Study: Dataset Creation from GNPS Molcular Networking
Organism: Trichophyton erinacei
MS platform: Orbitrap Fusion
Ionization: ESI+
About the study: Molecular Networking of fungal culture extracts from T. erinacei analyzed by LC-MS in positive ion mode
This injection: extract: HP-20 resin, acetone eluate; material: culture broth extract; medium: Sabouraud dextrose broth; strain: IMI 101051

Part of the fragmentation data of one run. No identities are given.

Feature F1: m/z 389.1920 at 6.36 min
m/z	rel. int.
371.188	100
323.205	84
245.200	12
372.203	8
353.162	7
324.106	6

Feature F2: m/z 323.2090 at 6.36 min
m/z	rel. int.
277.145	100
210.121	94
164.107	75
278.188	24
211.144	11
141.114	10
165.073	9
135.086	7
117.095	5
305.173	5

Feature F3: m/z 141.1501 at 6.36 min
m/z	rel. int.
124.149	100
113.073	19
85.000	6
70.100	4

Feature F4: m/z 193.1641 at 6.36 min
m/z	rel. int.
151.104	100
177.149	49
149.112	20
150.104	15
152.099	10
137.088	7
178.027	6
176.130	4

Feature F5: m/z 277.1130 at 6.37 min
m/z	rel. int.
235.214	100
236.143	20
258.132	19
248.131	13
259.115	12
260.016	8
249.093	6
231.166	6

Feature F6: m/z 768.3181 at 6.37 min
m/z	rel. int.
751.216	100
750.115	73
731.298	71
749.280	55
732.317	47
733.261	39
758.439	36
316.017	28
481.280	27
725.310	26
583.266	26
713.518	25
740.137	25
665.204	23
625.247	23
623.949	23
580.102	21
502.971	21
699.380	21
701.233	19
579.133	19
571.100	19

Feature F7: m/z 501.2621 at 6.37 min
m/z	rel. int.
483.180	100
473.147	61
474.076	29
484.151	19
359.192	12
333.113	12
456.102	11
354.097	11
400.283	11
430.062	9
457.164	8
275.991	7
387.968	5
430.977	4
283.020	4

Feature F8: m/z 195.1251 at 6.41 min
m/z	rel. int.
167.075	100
167.961	25
178.052	13
168.959	11
152.997	9
142.920	6
93.984	5
188.130	5

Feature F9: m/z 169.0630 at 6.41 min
m/z	rel. int.
141.116	100
124.047	65

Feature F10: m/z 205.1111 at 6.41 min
m/z	rel. int.
179.100	100
136.062	32

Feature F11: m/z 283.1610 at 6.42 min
m/z	rel. int.
239.106	100
211.137	23
265.086	22
247.047	21
240.066	18
235.155	15
223.121	11
247.992	5
266.119	5
236.132	5

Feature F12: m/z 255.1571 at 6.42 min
m/z	rel. int.
199.081	100
237.081	57
137.049	39
225.163	24
209.083	16
228.112	15
238.035	13
187.071	13
227.145	12
226.149	10
213.257	10
212.112	9
219.127	8
207.041	7
169.072	7
200.073	6
214.130	6
183.062	5
238.875	5
151.023	5
156.042	5
223.957	5

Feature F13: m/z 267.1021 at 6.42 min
m/z	rel. int.
221.133	100
249.081	67
206.068	47
222.050	47
224.072	41
197.091	39
220.024	34
237.999	26
236.094	25
198.073	17
209.025	16
238.929	16
223.093	14
199.154	13
208.154	12
195.092	11
205.036	8
167.946	6
252.925	6
206.925	5
239.903	5
237.051	5

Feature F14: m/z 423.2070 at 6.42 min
m/z	rel. int.
405.186	100
357.188	72
279.150	17
387.219	8
406.179	6
358.169	5

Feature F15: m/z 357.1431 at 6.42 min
m/z	rel. int.
311.208	100
312.163	26
210.128	23
198.117	22
244.034	8
164.073	8
171.065	7

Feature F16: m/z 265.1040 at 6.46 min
m/z	rel. int.
223.073	100
235.113	88
247.123	81
237.079	81
236.067	60
222.063	58
195.136	45
167.114	30
211.096	25
238.119	24
246.119	22
248.110	18
169.083	17
220.064	17
224.042	17
219.057	16
206.049	16
193.055	10
208.145	8
185.197	7
196.049	7
218.079	7

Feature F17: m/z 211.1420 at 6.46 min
m/z	rel. int.
193.055	100
169.111	73
194.059	33
206.176	26
205.051	19
207.160	15
170.055	12
167.093	12
182.077	5

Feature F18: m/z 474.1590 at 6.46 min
m/z	rel. int.
320.133	100
410.176	97
399.123	35
377.119	24
256.076	13
411.187	10
244.989	7
381.133	6
456.128	6
335.089	6

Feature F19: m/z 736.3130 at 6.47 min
m/z	rel. int.
718.283	100
717.295	70
719.128	55
701.237	54
700.247	47
726.979	46
727.840	37
713.206	31
671.362	29
699.228	29
711.911	23
691.330	22
286.135	21
692.373	20
693.232	19
569.517	19
669.590	17
660.247	17
605.593	17
621.225	16
620.144	16
689.127	14

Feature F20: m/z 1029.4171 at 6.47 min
m/z	rel. int.
819.306	100
1011.438	76
901.386	56
932.454	39
615.282	34
883.333	32
727.420	20
933.307	20
902.335	19
820.337	17
545.238	13
616.289	13
812.310	13
755.257	13
756.249	13
628.121	12
574.347	10
1012.355	10
942.419	9
925.451	8
374.218	8
657.126	8

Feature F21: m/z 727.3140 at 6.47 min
m/z	rel. int.
709.344	100
708.375	76
710.153	58
691.341	39
690.158	38
717.457	34
692.170	33
718.452	33
512.001	19
660.258	18
651.841	17
584.336	16
699.344	15
695.936	15
635.126	15
645.235	13
632.759	13
662.139	13
679.472	13
603.100	12
656.390	12
585.264	12

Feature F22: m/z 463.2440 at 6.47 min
m/z	rel. int.
406.220	100
435.218	53
407.256	36
436.180	18
378.166	14
226.163	8
220.260	7
408.146	5

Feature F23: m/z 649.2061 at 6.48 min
m/z	rel. int.
631.276	100
632.175	54
613.224	36
614.186	30
620.140	24
364.172	22
583.376	20
640.874	16
621.355	14
576.211	12
536.031	11
438.184	11
622.244	11
578.528	11
461.130	10
530.229	9
595.199	8
478.269	8
553.118	8
534.154	8
603.205	8
516.195	7

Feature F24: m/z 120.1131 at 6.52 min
m/z	rel. int.
103.088	100
93.088	18
103.992	5

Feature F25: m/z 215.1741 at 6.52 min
m/z	rel. int.
120.104	100
187.127	89
170.095	19
188.117	10
121.068	6
67.983	6

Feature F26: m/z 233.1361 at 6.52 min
m/z	rel. int.
120.114	100
170.093	96
86.045	72
188.122	55
187.103	44
215.152	30
170.978	12
205.173	12
144.062	10
189.109	8
216.151	6
121.083	6
206.169	5
197.125	5
114.056	4

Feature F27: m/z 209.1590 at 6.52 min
m/z	rel. int.
191.142	100
149.136	30
163.144	25
165.157	7
192.083	5
137.180	4

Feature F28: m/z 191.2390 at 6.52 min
m/z	rel. int.
163.094	100
149.122	28
173.108	15
161.130	11
164.099	9

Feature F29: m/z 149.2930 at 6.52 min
m/z	rel. int.
134.104	100
133.099	35
120.993	16
94.027	13
135.032	12
108.137	9
145.049	8
122.070	8
120.059	6
81.031	6
52.896	5
67.045	5
107.061	4
79.908	4

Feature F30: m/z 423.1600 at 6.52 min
m/z	rel. int.
405.192	100
357.162	84
279.155	12
406.126	8
387.209	6
